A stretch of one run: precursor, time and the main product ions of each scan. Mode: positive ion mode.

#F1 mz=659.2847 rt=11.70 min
109.0495	10
133.0840	9
186.9592	9
204.0839	15
211.9022	10
224.0422	9
262.2470	9
264.2688	9
274.0901	19
280.9553	11
298.1368	9
313.2833	11
320.0690	9
328.9457	9
347.8870	11
351.0942	10
364.6779	9
381.1750	9
389.1405	10
453.2749	9
470.7146	11
471.2502	9
478.5495	9
491.3159	9
496.8324	10
498.3596	10
518.2498	10
529.6614	9
542.4898	9
559.6118	10
577.4684	10
625.9110	9
629.0917	10
640.7713	9
657.3627	11
659.2856	100

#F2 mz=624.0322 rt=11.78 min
393.9714	4
415.9713	3
455.9859	3
475.9940	3
477.9893	6
540.0032	14
541.0041	3
558.0178	5
622.0281	100

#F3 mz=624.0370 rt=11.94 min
393.9672	4
415.9726	3
477.9862	9
540.0044	13
558.0172	7
622.0289	100
624.0305	4

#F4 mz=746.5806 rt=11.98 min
121.0973	9
135.1245	9
139.1134	11
145.0750	12
155.0103	9
158.1132	9
167.1375	9
170.9984	9
172.0593	10
184.0718	100
279.2799	9
280.2686	11
293.2840	10
313.2718	13
380.6871	10
385.2763	12
390.2052	9
406.2938	13
436.2643	10
451.7763	12
460.8269	9
473.2311	11
524.3661	10
528.2654	9
554.7919	10
554.9747	11
577.5159	27
581.3826	9
603.5287	26
604.5341	20
605.5493	34
606.5526	36
616.3778	12
618.3757	10
623.5980	9
746.5705	9

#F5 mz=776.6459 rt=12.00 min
109.1036	16
131.0924	7
184.0729	100
185.0742	13
204.0810	12
261.0388	8
265.2820	7
289.0964	7
322.2661	7
343.1882	8
385.2868	16
386.2641	7
388.2615	7
400.2388	7
407.1668	7
424.0914	9
424.1488	7
462.2552	9
475.7584	9
480.8510	7
493.3384	9
495.2721	8
498.2130	7
548.1458	7
591.5292	14
605.5483	7
625.5376	8
635.5425	7
635.5953	8
638.6270	8
665.3251	7
719.0587	10
721.4622	7
765.7975	7
773.5130	8
776.6467	17

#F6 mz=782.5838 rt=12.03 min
121.0293	6
125.0045	6
129.1326	6
146.9833	9
155.0152	6
157.0962	6
164.0054	7
166.0841	7
184.0736	100
185.0803	6
186.0752	6
204.0838	8
353.9864	7
366.3063	5
389.3073	8
400.2546	6
437.1873	6
443.3133	6
446.3524	6
453.2578	6
473.2741	7
474.7864	6
524.4935	6
540.8174	6
562.2842	6
576.4862	9
595.4062	6
597.4904	6
625.8162	6
629.8005	6
641.5802	21
643.5978	17
706.4236	6
711.7709	7
744.8271	7
782.5890	12

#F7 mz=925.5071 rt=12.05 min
163.0764	10
168.8864	14
184.0737	15
193.1542	12
235.1725	11
253.2074	11
282.2777	10
306.9846	11
337.0515	11
337.2713	100
338.2747	43
342.3004	11
361.2788	18
381.6657	12
397.2579	10
412.2887	10
416.2950	10
449.8068	10
473.2604	23
475.2027	11
475.7451	11
497.6797	12
514.2159	11
552.0898	10
552.9413	10
590.9272	13
659.6131	11
706.4128	10
720.0673	10
736.2427	11
785.6074	14
802.6456	11
811.6074	11
879.6481	11
923.4908	10
925.5125	21

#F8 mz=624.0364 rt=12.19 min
475.9944	4
477.9861	5
540.0045	12
558.0134	3
622.0286	100
624.0353	3

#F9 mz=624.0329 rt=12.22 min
393.9692	4
413.9755	4
415.9716	3
475.9961	4
477.9878	5
540.0046	13
558.0156	4
622.0288	100
624.0315	3

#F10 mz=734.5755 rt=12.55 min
121.0863	4
124.9980	11
166.9214	4
171.1182	5
184.0728	100
185.0799	6
187.1035	4
197.2251	4
222.0864	4
265.2391	4
266.2546	4
280.1887	4
282.2817	6
283.2713	4
313.2200	4
339.2903	7
341.3000	4
344.4250	4
364.2639	4
426.1762	4
431.3192	5
495.0730	4
524.2660	4
554.5189	10
557.1524	4
572.5101	4
572.5374	5
591.5546	7
592.5762	6
593.4269	4
593.5811	8
594.5850	5
595.4586	5
732.4359	4
732.5481	5
732.6514	5

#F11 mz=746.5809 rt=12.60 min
95.0855	4
99.0798	4
107.0859	4
111.1147	4
123.1205	4
135.1191	4
151.1467	4
159.0881	6
163.1502	4
176.1427	4
176.9651	4
184.0732	100
184.1101	4
185.0713	5
203.1921	4
204.0810	5
302.0604	4
308.3090	6
327.2838	5
339.2810	7
341.2965	6
380.1941	4
380.2794	4
385.2745	5
477.9880	4
489.4649	5
548.4674	4
577.5098	19
603.5355	26
604.5331	8
605.5486	28
606.5604	9
607.5546	8
607.5895	7
664.0366	4
743.6602	4

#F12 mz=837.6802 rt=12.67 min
69.0257	10
132.1033	11
146.9812	21
184.0712	100
196.0614	9
206.0820	10
207.9986	25
289.9568	9
402.2912	13
421.2700	11
428.9501	10
575.5071	13
576.5042	15
577.5229	17
578.5242	20
631.5406	12
633.6329	16
648.5983	11
651.5364	55
652.0367	11
652.5350	26
652.6213	11
653.5512	33
654.6206	30
655.5645	38
656.5707	24
695.6110	11
714.3705	10
748.4894	12
776.5825	11
777.5906	17
778.6102	64
779.6121	31
834.5499	11
835.5184	10
837.6776	25

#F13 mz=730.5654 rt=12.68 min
95.0876	7
97.1028	7
121.1009	6
124.9937	9
145.1734	7
155.1864	8
159.9655	6
184.0721	100
185.0730	15
198.0506	7
215.1741	7
232.1274	6
264.2677	8
265.2586	9
275.0918	6
300.2956	8
307.2864	7
312.3296	7
339.2835	29
340.2941	9
346.0041	8
367.3185	12
392.2835	11
475.2337	7
544.5038	7
554.5219	7
589.5165	7
589.5496	6
591.5609	13
601.3073	7
601.8637	7
603.5168	9
603.5518	8
613.4368	7
622.0388	7
728.4922	7

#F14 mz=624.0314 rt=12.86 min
393.9728	4
475.9902	4
477.9868	5
540.0059	17
558.0151	3
622.0287	100
624.0318	4

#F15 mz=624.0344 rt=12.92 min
393.9683	3
455.9860	4
475.9899	4
477.9880	5
540.0050	11
541.0084	3
558.0101	8
622.0282	100
624.0313	3

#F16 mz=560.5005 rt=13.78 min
138.0474	9
159.9956	12
166.9240	12
169.1219	9
233.1472	13
251.0018	10
262.2686	9
309.9912	8
331.2455	12
338.1707	13
349.1986	13
393.3408	10
457.0879	9
475.1119	7
477.1877	8
493.9832	9
530.3762	13
557.4858	7
557.5234	15
558.5090	15
560.5031	100

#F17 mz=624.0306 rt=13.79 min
455.9866	3
475.9944	5
477.9883	6
540.0047	12
558.0159	4
622.0286	100

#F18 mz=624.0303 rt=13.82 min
393.9698	4
455.9857	4
475.9890	5
477.9888	6
540.0070	16
558.0187	5
622.0295	100
624.0328	4

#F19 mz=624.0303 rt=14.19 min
455.9875	3
475.9919	5
477.9915	7
540.0048	13
558.0150	6
622.0287	100
624.0343	4

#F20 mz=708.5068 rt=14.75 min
308.2593	5
327.1004	4
413.2997	7
423.2969	5
432.4359	5
439.2065	9
440.2032	5
456.4203	5
469.0496	4
487.3188	7
495.2659	100
495.7065	5
496.2590	22
496.2665	22
497.2522	11
497.2891	7
505.6103	5
550.7072	5
551.2631	5
551.3289	88
552.3350	31
552.4272	7
553.3400	19
607.1679	5
607.3861	70
607.5652	5
608.3875	42
609.3890	13
609.5589	7
633.8382	5
663.4515	69
663.5760	6
664.4476	32
665.4621	13
698.3384	5
708.5159	11

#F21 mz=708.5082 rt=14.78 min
263.2368	4
305.1019	6
341.9809	5
383.1343	5
399.8851	5
409.4777	5
431.2907	4
439.2095	13
461.0927	4
471.8386	4
478.5719	5
495.0071	6
495.1266	5
495.2652	75
496.0039	4
496.2714	28
497.2697	8
510.9637	5
535.4030	5
551.3274	100
552.3306	28
556.4250	5
598.4463	4
607.2714	4
607.3893	72
607.5216	4
608.3910	45
609.4058	13
663.4454	59
664.4557	38
665.4587	25
666.5073	5
667.3326	5
668.1216	4
705.4466	5
708.5035	12

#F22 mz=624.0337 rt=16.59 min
455.9858	4
475.9922	3
477.9880	5
540.0043	13
558.0157	4
622.0296	100

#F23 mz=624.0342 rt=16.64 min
393.9677	3
477.9877	5
540.0048	14
558.0141	5
622.0291	100

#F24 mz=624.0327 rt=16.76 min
393.9700	4
413.9745	3
477.9883	5
540.0052	14
558.0148	4
622.0284	100
624.0282	3

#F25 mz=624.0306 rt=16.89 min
393.9708	3
475.9933	4
477.9875	5
540.0051	15
558.0153	5
622.0285	100

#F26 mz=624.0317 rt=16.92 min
477.9878	5
540.0054	14
558.0151	5
622.0286	100
624.0333	3

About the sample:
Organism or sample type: Homo sapiens
Instrument: maXis
Run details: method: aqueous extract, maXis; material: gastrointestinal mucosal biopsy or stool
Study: Human dataset
